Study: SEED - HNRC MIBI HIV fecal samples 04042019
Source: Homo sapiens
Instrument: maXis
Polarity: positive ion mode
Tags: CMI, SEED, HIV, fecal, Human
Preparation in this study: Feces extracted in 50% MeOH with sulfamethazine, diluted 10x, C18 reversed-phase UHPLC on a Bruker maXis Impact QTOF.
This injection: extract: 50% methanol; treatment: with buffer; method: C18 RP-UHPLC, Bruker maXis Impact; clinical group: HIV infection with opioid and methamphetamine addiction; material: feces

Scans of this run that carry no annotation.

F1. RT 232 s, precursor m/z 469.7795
87.0456 / 56
89.0614 / 548
110.0749 / 76
129.1017 / 56
133.0864 / 599
134.0893 / 57
136.0782 / 68
144.0770 / 198
156.0786 / 194
166.0913 / 82
177.1124 / 384
221.1367 / 83
271.1449 / 76
272.1476 / 70
285.1589 / 165
343.1675 / 215
344.1734 / 1000
345.1737 / 219

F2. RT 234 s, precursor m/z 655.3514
89.0614 / 95
133.0873 / 119
155.0705 / 20
177.1133 / 44
199.0976 / 15
217.1069 / 18
243.1227 / 20
261.1297 / 38
305.1589 / 20
349.1849 / 31
393.2092 / 38
437.2381 / 48
481.2624 / 44
525.2819 / 31
652.3425 / 100
652.8467 / 65
653.3470 / 53
655.3512 / 1000

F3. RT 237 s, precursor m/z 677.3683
87.0459 / 28
89.0614 / 61
133.0867 / 99
177.1128 / 44
217.1067 / 20
261.1323 / 38
305.1577 / 51
349.1841 / 36
375.2031 / 15
393.2119 / 52
437.2371 / 54
481.2633 / 43
525.2883 / 27
674.3536 / 126
674.8587 / 83
675.3608 / 43
675.8599 / 17
677.3640 / 1000

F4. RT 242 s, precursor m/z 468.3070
86.0968 / 14
89.0625 / 30
95.0599 / 15
109.1020 / 15
110.0726 / 301
111.0769 / 18
112.0880 / 17
133.0880 / 21
135.1176 / 14
155.1079 / 15
156.0781 / 344
157.0817 / 49
408.1402 / 21
422.3017 / 230
423.3042 / 69
424.3140 / 43
437.2366 / 14
468.3060 / 1000

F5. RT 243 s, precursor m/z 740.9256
87.0459 / 134
89.0613 / 507
111.0442 / 84
131.0703 / 80
133.0870 / 1000
175.0977 / 82
177.1129 / 399
199.0961 / 87
217.1066 / 92
261.1323 / 90
283.1779 / 94
287.1518 / 95
305.1558 / 125
349.1839 / 190
393.2090 / 194
437.2368 / 233
481.2645 / 200
525.2897 / 201

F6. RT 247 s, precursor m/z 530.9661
87.0461 / 191
89.0611 / 522
133.0867 / 560
137.0612 / 117
144.0786 / 179
177.1148 / 225
217.1058 / 207
243.1252 / 132
261.1322 / 236
305.1570 / 287
349.1849 / 531
393.2104 / 747
437.2364 / 758
438.2427 / 122
481.2621 / 1000
482.2632 / 225
525.2883 / 536
526.2901 / 151

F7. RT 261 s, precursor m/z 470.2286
101.0600 / 22
110.0728 / 23
157.0589 / 26
180.1043 / 38
213.1042 / 27
287.1392 / 120
317.1523 / 31
327.1333 / 66
329.1497 / 53
330.1395 / 31
345.1464 / 1000
346.1476 / 207
347.1573 / 125
412.2220 / 32

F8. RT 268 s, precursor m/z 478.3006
134.0992 / 22
271.1459 / 36
299.1381 / 68
330.1583 / 50
331.1641 / 37
357.1453 / 28
358.1530 / 211
359.1610 / 285
360.1670 / 22
380.3324 / 1000
381.3360 / 301
382.3496 / 63
398.3452 / 345
399.3469 / 111
400.3604 / 28
478.3000 / 254

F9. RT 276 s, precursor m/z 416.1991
127.0369 / 546
130.0676 / 23
233.0944 / 24
249.0876 / 41
277.0818 / 925
278.0863 / 41
295.0933 / 1000
296.0966 / 45
377.1313 / 79
416.1979 / 275

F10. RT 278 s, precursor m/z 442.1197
121.1027 / 21
127.0369 / 26
174.0746 / 20
226.1181 / 22
271.0692 / 150
272.0754 / 27
289.0852 / 35
297.0775 / 24
299.0646 / 879
300.0699 / 132
301.0710 / 22
317.0716 / 137
318.0805 / 23
442.1175 / 1000

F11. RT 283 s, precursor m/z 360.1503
216.0829 / 11
217.0870 / 12
243.0921 / 137
244.0948 / 27
268.1006 / 11
332.1302 / 18
333.1383 / 14
343.1229 / 88
344.1315 / 31
345.1244 / 24
358.1373 / 25
360.1505 / 1000

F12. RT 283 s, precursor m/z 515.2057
91.0561 / 42
142.9390 / 1000
144.9362 / 97
161.1347 / 48
171.0683 / 40
395.2566 / 370
396.2590 / 110
417.2407 / 45
418.2455 / 69
435.2443 / 60
495.2969 / 45
515.2075 / 415

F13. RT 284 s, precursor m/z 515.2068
84.0818 / 46
86.0997 / 48
142.9399 / 1000
160.9521 / 52
395.2550 / 288
396.2654 / 74
397.2680 / 50
398.2830 / 49
435.2536 / 49
515.2014 / 283

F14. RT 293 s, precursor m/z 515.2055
142.9394 / 519
144.9360 / 33
217.0565 / 27
395.2558 / 1000
396.2592 / 239
397.2639 / 63
417.2406 / 113
418.2412 / 31
435.2485 / 79
515.2061 / 55

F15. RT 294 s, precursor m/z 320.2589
80.0513 / 137
83.0884 / 25
97.0654 / 33
220.2071 / 23
320.2588 / 1000

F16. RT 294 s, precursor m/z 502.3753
81.0723 / 48
121.1003 / 48
126.0229 / 150
135.1158 / 60
208.0632 / 49
215.1810 / 80
229.1947 / 49
302.1427 / 60
321.2561 / 124
339.2695 / 211
390.2999 / 76
398.1302 / 147
424.1458 / 74
443.3250 / 185
464.2831 / 428
465.2867 / 137
486.1444 / 50
502.3759 / 1000

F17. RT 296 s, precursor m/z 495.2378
109.1029 / 21
267.1262 / 66
285.1324 / 40
295.1582 / 29
357.2813 / 56
358.2822 / 36
395.2568 / 261
396.2578 / 84
397.2707 / 1000
398.2741 / 257
399.2759 / 30
482.1768 / 30
493.3026 / 21

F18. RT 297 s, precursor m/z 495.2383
89.0635 / 27
131.0907 / 25
133.1008 / 37
161.1356 / 29
185.0829 / 26
233.0754 / 28
267.1262 / 37
285.1373 / 69
339.2667 / 31
357.2863 / 39
379.2620 / 43
380.2590 / 38
395.2565 / 428
396.2614 / 97
397.2715 / 1000
398.2731 / 216
464.2721 / 36
493.1880 / 25

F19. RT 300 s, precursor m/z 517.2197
89.0615 / 56
102.0719 / 30
117.0696 / 36
142.9396 / 1000
144.0786 / 63
160.9486 / 37
166.0901 / 43
254.1430 / 36
295.1475 / 36
395.2549 / 372
396.2618 / 89
397.2840 / 30
417.2361 / 38
418.2505 / 34
419.2527 / 52
515.3025 / 33
517.2191 / 210

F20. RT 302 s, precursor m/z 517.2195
70.0666 / 60
117.0746 / 62
133.0864 / 101
142.9396 / 1000
144.9401 / 91
177.1144 / 54
395.2588 / 355
417.2417 / 56
515.2123 / 93
515.3115 / 64
517.2191 / 262

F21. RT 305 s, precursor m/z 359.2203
95.0900 / 55
107.0868 / 67
133.1018 / 125
147.1176 / 154
149.1322 / 61
161.1327 / 89
187.1146 / 49
189.1628 / 74
195.1391 / 63
201.1606 / 52
215.1785 / 128
225.1618 / 51
229.1600 / 99
247.1720 / 135
357.2859 / 123
359.2196 / 1000

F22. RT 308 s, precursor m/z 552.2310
395.2271 / 750
396.2293 / 210
413.2375 / 976
414.2406 / 297
431.2473 / 368
432.2511 / 121
449.2588 / 68
493.1924 / 899
494.1964 / 267
495.1882 / 90
511.2037 / 1000
512.2084 / 266
513.2042 / 111
529.2138 / 863
530.2170 / 207
531.2124 / 89
547.2253 / 208
548.2224 / 61

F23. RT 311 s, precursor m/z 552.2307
161.1358 / 53
357.2822 / 74
395.2273 / 734
396.2307 / 185
413.2377 / 1000
414.2449 / 231
431.2465 / 334
432.2484 / 87
493.1953 / 783
494.1991 / 235
495.1937 / 86
511.2040 / 904
512.2065 / 331
513.2039 / 115
529.2131 / 788
530.2174 / 229
531.2158 / 49
547.2231 / 134

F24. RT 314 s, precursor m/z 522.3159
81.0719 / 26
93.0704 / 48
95.0868 / 63
142.9407 / 28
144.9360 / 64
147.1208 / 27
148.0634 / 52
149.1367 / 52
173.1364 / 34
267.1628 / 111
295.1573 / 1000
296.1600 / 245
297.1616 / 26
313.1670 / 614
314.1679 / 189
377.1449 / 76
486.3201 / 104
487.3089 / 27

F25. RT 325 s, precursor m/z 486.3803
147.1172 / 51
374.3080 / 61
413.3079 / 114
427.3306 / 196
428.3380 / 73
431.3158 / 45
471.3102 / 96
486.3791 / 1000

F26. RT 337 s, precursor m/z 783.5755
215.1817 / 35
245.1521 / 39
247.1707 / 45
309.2589 / 667
310.2635 / 178
327.2678 / 38
337.2532 / 193
338.2557 / 78
339.2694 / 51
355.2640 / 1000
356.2676 / 269
357.2794 / 426
358.2823 / 69
373.2747 / 948
374.2768 / 365
375.2811 / 72
391.2832 / 481
392.2908 / 173

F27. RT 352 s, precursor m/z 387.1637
136.9223 / 1000
154.9335 / 787
172.9436 / 528
174.9375 / 50
190.9577 / 207
208.9605 / 51
243.1647 / 50
272.8336 / 50
305.1107 / 250
323.1197 / 223
341.1294 / 309
343.1224 / 40
359.1344 / 137
360.1403 / 49

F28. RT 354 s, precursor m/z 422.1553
242.1112 / 75
243.1162 / 34
255.1218 / 32
256.1227 / 95
257.1337 / 35
270.1410 / 1000
271.1438 / 181
277.0836 / 28
282.1415 / 31
284.1570 / 275
285.1609 / 38
328.1409 / 29
342.1637 / 147
343.1721 / 47
344.1778 / 108
345.1820 / 49
411.2044 / 43
422.1537 / 630

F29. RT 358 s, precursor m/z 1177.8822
339.2683 / 53
357.2794 / 1000
358.2822 / 254
359.2849 / 37
375.2900 / 177
376.2941 / 48
767.5798 / 25
785.5934 / 128
786.5963 / 62
787.6013 / 22

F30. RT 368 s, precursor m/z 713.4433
713.4444 / 1000

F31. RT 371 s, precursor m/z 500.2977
89.0609 / 82
133.0866 / 116
144.0780 / 28
147.0816 / 38
177.1145 / 43
191.1084 / 22
199.0947 / 19
259.2057 / 18
261.1316 / 17
305.1589 / 25
349.1830 / 29
393.2112 / 44
437.2368 / 52
481.2599 / 52
495.2575 / 50
497.2825 / 33
497.7850 / 25
500.2949 / 1000

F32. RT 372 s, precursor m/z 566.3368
89.0607 / 53
133.0863 / 79
144.0782 / 33
147.0811 / 21
166.0914 / 20
177.1133 / 31
221.1414 / 13
349.1845 / 13
393.2086 / 21
437.2368 / 26
481.2595 / 23
525.2925 / 38
526.2904 / 12
539.2836 / 18
563.3296 / 29
563.8284 / 14
564.3276 / 14
566.3342 / 1000

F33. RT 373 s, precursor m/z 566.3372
89.0613 / 63
112.0391 / 20
133.0871 / 68
144.0800 / 29
166.0921 / 24
177.1119 / 41
294.2042 / 797
295.2066 / 132
349.1868 / 18
393.2101 / 21
437.2397 / 23
481.2668 / 35
525.2905 / 65
526.2938 / 19
539.2795 / 25
563.3304 / 24
563.8277 / 20
566.3337 / 1000

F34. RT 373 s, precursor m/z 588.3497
89.0614 / 53
124.0824 / 21
133.0870 / 65
144.0776 / 46
166.0923 / 40
177.1117 / 36
316.1864 / 931
317.1915 / 173
318.1917 / 24
393.2134 / 26
437.2371 / 30
481.2623 / 44
525.2870 / 44
569.3109 / 27
583.3104 / 21
585.3387 / 28
585.8362 / 22
588.3485 / 1000

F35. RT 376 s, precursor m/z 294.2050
112.0381 / 317
241.1464 / 50
243.1600 / 38
257.1411 / 31
259.1616 / 56
265.1703 / 33
266.1806 / 58
267.1831 / 78
276.1918 / 65
284.1893 / 108
285.1976 / 82
294.2038 / 1000

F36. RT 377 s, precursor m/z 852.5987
272.2233 / 22
310.1701 / 73
316.1868 / 1000
328.1808 / 143
329.1827 / 20
346.1909 / 37
399.2177 / 58
537.3949 / 44
581.3837 / 626
582.3876 / 215
583.3899 / 49
599.3925 / 34
757.4721 / 27

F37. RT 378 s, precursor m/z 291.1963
72.9626 / 58
95.0859 / 78
112.0379 / 146
142.9880 / 62
164.0229 / 79
221.1193 / 116
223.1385 / 143
241.1495 / 239
243.1661 / 159
254.2121 / 86
259.1580 / 344
261.1738 / 83
264.1649 / 64
266.1799 / 893
267.1835 / 91
277.1625 / 65
284.1901 / 1000
285.1955 / 88

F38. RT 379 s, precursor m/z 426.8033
90.0567 / 549
183.1752 / 78
223.1383 / 138
241.1508 / 107
259.1581 / 162
261.1739 / 82
266.1809 / 605
272.2251 / 101
284.1897 / 992
285.1929 / 156
302.2013 / 798
303.2047 / 129
310.1696 / 550
311.1729 / 99
328.1796 / 1000
329.1831 / 152
346.1910 / 287
399.2191 / 126

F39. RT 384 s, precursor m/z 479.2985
121.1021 / 17
155.0683 / 22
171.0634 / 18
195.0029 / 34
308.2976 / 27
313.2763 / 115
314.2759 / 38
315.2820 / 18
316.1838 / 20
353.2695 / 20
415.2254 / 38
416.2240 / 18
433.2332 / 360
434.2383 / 115
435.2397 / 49
476.2810 / 29
479.2977 / 1000

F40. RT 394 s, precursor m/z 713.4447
713.4451 / 1000

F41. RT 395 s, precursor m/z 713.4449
713.4453 / 1000
713.8002 / 5

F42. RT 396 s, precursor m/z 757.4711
757.4716 / 1000

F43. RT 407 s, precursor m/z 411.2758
184.0741 / 36
197.0855 / 25
365.2714 / 326
366.2743 / 112
393.2657 / 1000
394.2689 / 323
395.2692 / 26
411.2761 / 137

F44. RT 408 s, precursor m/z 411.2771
148.0082 / 27
148.0622 / 33
184.0789 / 52
197.0800 / 50
314.2805 / 35
365.2666 / 369
366.2782 / 68
367.2732 / 32
393.1978 / 35
393.2642 / 1000
394.2697 / 419
395.2759 / 53
411.2786 / 96

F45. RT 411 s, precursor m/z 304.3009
71.0843 / 7
80.0511 / 199
81.0547 / 11
96.0465 / 6
304.3002 / 1000

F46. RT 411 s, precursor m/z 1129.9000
149.1335 / 25
163.1491 / 27
169.1234 / 22
177.1655 / 24
195.1392 / 32
209.1547 / 28
223.1698 / 26
245.2275 / 29
249.1865 / 28
263.2013 / 26
323.2744 / 49
341.2854 / 140
342.2889 / 33
359.2953 / 1000
360.2986 / 264
361.3021 / 38

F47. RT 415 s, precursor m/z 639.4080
637.3987 / 25
639.4070 / 1000

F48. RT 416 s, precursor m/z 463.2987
136.1241 / 30
177.0913 / 32
337.1651 / 36
397.2414 / 110
415.2525 / 151
419.2544 / 43
421.2697 / 116
433.2653 / 194
434.2621 / 76
451.2772 / 133
463.3029 / 1000

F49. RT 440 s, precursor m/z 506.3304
208.0439 / 96
488.3197 / 1000
489.3243 / 385
490.3205 / 113
491.3239 / 35
506.3340 / 22

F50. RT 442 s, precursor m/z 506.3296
208.0448 / 107
488.3201 / 1000
489.3242 / 357
490.3205 / 68

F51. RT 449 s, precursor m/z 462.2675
80.9510 / 21
208.0430 / 353
209.0483 / 82
210.0472 / 23
281.0536 / 22
416.2624 / 33
444.2581 / 684
445.2606 / 285
446.2595 / 63
462.2675 / 1000

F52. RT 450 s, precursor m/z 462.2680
151.0765 / 29
165.0921 / 22
181.0348 / 21
182.0379 / 16
208.0437 / 459
209.0460 / 72
210.0420 / 39
265.1070 / 16
416.2679 / 20
444.2581 / 729
445.2597 / 292
446.2606 / 86
462.2674 / 1000

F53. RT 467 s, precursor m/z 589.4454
173.1335 / 38
381.3032 / 1000
382.3066 / 254
383.3091 / 38

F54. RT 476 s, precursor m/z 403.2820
319.1913 / 155
337.2085 / 314
401.3971 / 175
403.2814 / 1000

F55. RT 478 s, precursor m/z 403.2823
293.1370 / 170
319.1898 / 100
337.2027 / 230
403.2827 / 1000

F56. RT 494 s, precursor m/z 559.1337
149.0490 / 68
223.0656 / 65
225.0616 / 69
285.0113 / 61
300.0531 / 59
301.0634 / 67
301.2144 / 454
302.2170 / 133
357.0676 / 93
557.3851 / 55
557.4522 / 82
559.1328 / 1000

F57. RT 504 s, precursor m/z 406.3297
321.2113 / 245
322.2067 / 174
339.2219 / 649
357.2368 / 155
360.3214 / 1000
361.3332 / 140

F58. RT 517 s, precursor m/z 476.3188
184.8905 / 57
194.0280 / 132
250.0897 / 49
251.0447 / 69
307.1110 / 43
363.1756 / 39
458.3081 / 1000
459.3117 / 248
460.3050 / 130

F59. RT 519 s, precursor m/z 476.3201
184.8896 / 48
194.0311 / 118
251.0462 / 70
307.1088 / 99
458.3087 / 1000
459.3122 / 387
460.3197 / 87

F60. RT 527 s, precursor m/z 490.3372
158.9631 / 21
184.8899 / 30
208.0448 / 105
209.0506 / 25
472.3256 / 1000
473.3271 / 316
474.3312 / 82
490.3375 / 33

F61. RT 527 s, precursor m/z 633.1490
91.0582 / 36
223.0630 / 104
224.0657 / 49
225.0566 / 45
226.0424 / 34
286.0165 / 37
330.2436 / 29
355.0741 / 68
356.0706 / 30
357.0696 / 190
358.0747 / 50
372.1001 / 31
373.0984 / 30
633.1506 / 1000

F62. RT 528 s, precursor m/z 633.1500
73.0467 / 42
223.0646 / 45
224.0652 / 23
225.0574 / 53
266.9984 / 26
283.0497 / 24
285.0067 / 50
287.0084 / 59
299.0625 / 44
300.0592 / 25
329.2402 / 34
355.0699 / 91
356.0684 / 72
357.0687 / 103
358.0691 / 40
361.0246 / 27
373.0971 / 24
633.1491 / 1000

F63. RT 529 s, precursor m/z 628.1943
73.0491 / 110
149.0460 / 111
223.0639 / 535
224.0655 / 147
225.0436 / 283
266.9997 / 252
281.0522 / 157
285.0110 / 365
286.0114 / 157
299.0646 / 344
355.0700 / 1000
356.0667 / 264
357.0727 / 246
359.0293 / 132
360.0346 / 120
371.1020 / 219
625.3950 / 429
626.3958 / 144

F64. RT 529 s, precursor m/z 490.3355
208.0459 / 216
209.0466 / 48
472.3226 / 1000
473.3273 / 455
474.3292 / 118

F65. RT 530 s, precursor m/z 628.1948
73.0487 / 108
223.0644 / 484
224.0642 / 84
225.0440 / 208
225.0663 / 98
266.9991 / 133
281.0504 / 173
285.0107 / 314
299.0623 / 297
355.0700 / 1000
356.0706 / 396
357.0681 / 148
359.0297 / 206
360.0261 / 91
371.1005 / 198
372.1026 / 99
625.3917 / 613
626.3922 / 260

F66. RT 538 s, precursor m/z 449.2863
80.9503 / 105
184.8868 / 85
449.2870 / 1000

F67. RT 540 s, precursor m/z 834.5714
361.2394 / 15
834.5702 / 1000

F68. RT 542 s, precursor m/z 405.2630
184.0759 / 59
184.8883 / 34
185.0802 / 25
197.0844 / 96
198.0957 / 33
225.1155 / 24
253.1476 / 31
281.1759 / 29
293.1383 / 27
405.2610 / 1000

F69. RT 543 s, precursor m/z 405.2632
184.0773 / 47
184.8886 / 35
185.0818 / 33
197.0826 / 49
198.0848 / 22
253.1451 / 27
293.1363 / 42
335.1922 / 23
402.3990 / 22
403.2379 / 29
405.2624 / 1000

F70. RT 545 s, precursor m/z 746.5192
164.9222 / 19
222.8784 / 23
746.5196 / 1000

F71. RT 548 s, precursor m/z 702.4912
449.2930 / 20
702.4922 / 1000

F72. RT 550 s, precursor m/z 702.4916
184.8904 / 27
308.2921 / 29
702.4889 / 1000

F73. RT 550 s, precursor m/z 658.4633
446.7086 / 23
619.4363 / 47
621.4319 / 38
621.4688 / 29
658.4650 / 1000

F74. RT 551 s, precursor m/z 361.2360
80.9513 / 54
184.8882 / 111
223.1522 / 41
359.2219 / 58
361.2347 / 1000
